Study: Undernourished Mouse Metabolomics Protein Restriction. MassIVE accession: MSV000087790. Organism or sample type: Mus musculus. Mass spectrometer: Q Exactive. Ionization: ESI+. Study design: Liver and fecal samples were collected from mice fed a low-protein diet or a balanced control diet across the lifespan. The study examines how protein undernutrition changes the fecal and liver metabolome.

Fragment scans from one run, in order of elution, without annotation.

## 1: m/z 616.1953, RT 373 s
strong (>30%): 557.1792 616.1944
medium (5-30%): 126.0258 202.0902 209.1366 313.1613 314.1609 497.1564 498.1630
weak (<5%): 293.9049 325.1612 337.2614 464.2836 482.3058

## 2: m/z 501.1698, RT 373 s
strong (>30%): 107.0524 395.1226 407.1238
medium (5-30%): 109.0316 123.0480 151.0435 165.0235 177.0243 191.0393 195.0348 259.0681 271.0674 301.0785 313.0792

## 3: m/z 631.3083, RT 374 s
strong (>30%): 631.3077
medium (5-30%): 329.1370 341.1337
weak (<5%): 50.0237 52.0257 60.0627 231.7577 341.0990 496.8466 498.7022 505.7625

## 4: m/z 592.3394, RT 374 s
strong (>30%): 180.1073 303.1795 343.1752 344.1789 592.3384
medium (5-30%): 124.0796 136.0796 164.0757 165.0783 211.1288 225.1451 466.2448 468.2638
weak (<5%): 467.2503

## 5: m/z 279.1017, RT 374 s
strong (>30%): 149.0279 201.0524 219.0637 279.1016
weak (<5%): 108.0478 124.0900 152.9239 168.8924 173.0572 222.0876

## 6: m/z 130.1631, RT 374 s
strong (>30%): 88.1147 130.1630
medium (5-30%): 57.0719 74.0258 74.0986 87.0067
weak (<5%): 70.0669 71.9421 78.0010 84.0834 113.9669 122.9818

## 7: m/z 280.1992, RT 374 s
strong (>30%): 149.1006
medium (5-30%): 85.0672 127.0793 201.1337 245.1609 263.1717
weak (<5%): 81.0723 121.1047 137.1002 149.0278 150.0317 202.0555 219.0621 220.0663

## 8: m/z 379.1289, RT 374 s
strong (>30%): 165.0232 273.0833 285.0840
medium (5-30%): 107.0522 141.0222 147.0480 153.0230 183.0343 225.8718
weak (<5%): 69.0721 205.1806

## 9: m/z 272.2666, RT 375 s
strong (>30%): 254.2551
medium (5-30%): 55.0562 56.0513 57.0717 67.0564 69.0720 79.0566 81.0722 83.0880 95.0884 224.2441 236.2447
weak (<5%): 82.0675 93.0727

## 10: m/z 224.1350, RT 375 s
strong (>30%): 93.0727 165.0596 224.1348
medium (5-30%): 58.0671 60.0828 79.0565 91.0569 113.9671 119.0527 121.0685 159.9741
weak (<5%): 97.9715 141.9629 200.9784

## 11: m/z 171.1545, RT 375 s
strong (>30%): 72.0465 89.0736 171.1542
medium (5-30%): 55.0562 83.0880 100.1152
weak (<5%): 77.9649 89.9429 91.1021 125.1000 126.9684 153.0956

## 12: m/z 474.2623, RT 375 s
strong (>30%): 119.0892
medium (5-30%): 55.0561 69.0355 83.0880 85.0310 93.0726 107.0890 129.0579 133.0687 135.0841 147.0698 260.8685 295.1281 429.2036
